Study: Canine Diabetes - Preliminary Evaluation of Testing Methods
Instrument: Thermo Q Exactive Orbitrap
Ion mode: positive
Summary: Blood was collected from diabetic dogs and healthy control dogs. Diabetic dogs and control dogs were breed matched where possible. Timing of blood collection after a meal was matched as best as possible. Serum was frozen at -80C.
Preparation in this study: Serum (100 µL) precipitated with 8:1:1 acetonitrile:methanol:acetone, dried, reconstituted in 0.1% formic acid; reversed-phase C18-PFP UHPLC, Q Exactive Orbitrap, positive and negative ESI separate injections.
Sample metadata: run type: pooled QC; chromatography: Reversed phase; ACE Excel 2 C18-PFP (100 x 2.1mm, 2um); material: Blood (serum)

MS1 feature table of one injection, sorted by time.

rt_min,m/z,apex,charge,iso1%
11.31,211.1687,2.5e5,-,-
11.31,174.6012,4.0e5,-,-
11.31,91.5044,4.0e5,-,-
11.31,82.5371,2.8e5,-,-
11.31,229.1795,1.0e5,-,-
11.31,268.1876,4.7e5,-,-
11.32,266.1509,2.3e5,-,-
11.32,193.1584,1.9e5,-,-
11.32,101.9253,1.1e5,-,-
11.33,82.0221,4.9e5,-,-
11.33,99.0138,1.6e5,-,-
11.33,252.1833,1.1e5,-,-
11.33,175.1031,1.0e5,-,-
11.34,89.0081,2.5e5,-,-
11.34,102.0065,2.5e5,-,-
11.34,91.5044,3.9e5,-,-
11.34,109.0416,2.0e5,-,-
11.35,79.0178,1.6e5,-,-
11.35,130.5215,1.3e5,-,-
11.35,102.1410,1.1e5,-,-
11.35,73.5316,1.4e5,-,-
11.36,82.0221,4.8e5,-,-
11.36,225.1954,2.5e5,1,14
11.37,70.0125,6.4e5,-,-
11.37,91.5044,4.3e5,-,-
11.37,92.5223,2.6e5,-,-
11.37,95.0438,2.5e5,-,-
11.38,89.0081,2.4e5,-,-
11.38,163.0930,1.5e5,-,-
11.39,331.2470,2.4e5,-,-
11.39,79.0178,1.6e5,-,-
11.39,83.5168,1.8e5,-,-
11.40,82.0221,4.9e5,-,-
11.41,88.0756,2.4e5,-,-
11.43,273.2529,3.1e5,1,14
11.43,376.2009,2.9e5,-,-
11.43,171.1377,2.1e5,-,-
11.43,259.2375,2.1e5,-,-
11.43,674.5040,1.5e5,-,-
11.44,154.5387,2.2e5,-,-
11.44,79.0177,1.8e5,-,-
11.44,317.1947,1.2e5,-,-
11.44,213.0779,1.2e5,-,-
11.44,339.1765,1.1e5,-,-
11.44,328.0595,7.5e5,-,-
11.44,173.0360,4.3e5,-,-
11.44,301.0744,4.0e5,1,19
11.44,187.0432,1.4e5,-,-
11.44,184.0672,9.8e4,-,-
11.45,389.1014,2.2e5,-,-
11.45,150.5247,2.0e5,-,-
11.45,349.1129,1.6e5,-,-
11.45,146.0598,7.7e5,1,9
11.45,132.0804,7.1e5,1,9
11.45,476.1938,6.0e5,2,58
11.45,187.0862,5.4e5,-,-
11.45,350.2065,4.8e5,1,21
11.45,296.0911,4.6e5,2,40
11.45,139.9877,4.4e5,-,-
11.45,117.0565,4.3e5,1,15
11.45,653.2545,4.2e5,1,32
11.45,151.5250,3.7e5,2,17
11.45,151.5441,3.7e5,-,-
11.45,118.0649,3.5e5,1,7
11.45,324.1220,3.1e5,2,47
11.45,647.2380,2.9e5,1,34
11.45,203.0814,2.8e5,-,-
11.45,170.5398,2.8e5,-,-
11.45,628.2637,2.0e5,2,64
11.45,626.3172,1.8e5,1,46
11.45,224.0705,1.7e5,-,-
11.45,400.0945,1.7e5,-,-
11.45,261.0862,1.6e5,-,-
11.45,173.5200,1.6e5,-,-
11.45,951.3786,1.5e5,1,59
11.45,144.0200,1.5e5,-,-
11.45,155.0633,1.4e5,-,-
11.45,74.0234,1.4e5,-,-
11.45,98.0964,1.4e5,-,-
11.45,205.5596,1.2e5,-,-
11.45,248.0785,1.2e5,-,-
11.45,177.0583,1.1e5,-,-
11.45,665.2086,1.0e5,1,25
11.45,172.5197,9.9e4,-,-
11.45,193.0333,9.6e4,-,-
11.45,246.0651,6.9e5,2,30
11.45,609.2911,5.4e5,1,29
11.45,183.5654,5.2e5,-,-
11.45,631.2726,5.0e5,1,41
11.45,304.1407,4.6e5,-,-
11.45,147.0677,4.1e5,-,-
11.45,336.1912,3.6e5,-,-
11.45,142.5388,3.5e5,-,-
11.45,343.1053,3.1e5,1,20
11.45,402.0946,3.1e5,1,21
11.45,144.0806,2.7e5,-,-
11.45,191.5513,2.7e5,2,28
11.45,369.0866,2.3e5,1,28
11.45,79.0178,2.2e5,-,-
11.45,84.0575,2.0e5,-,-
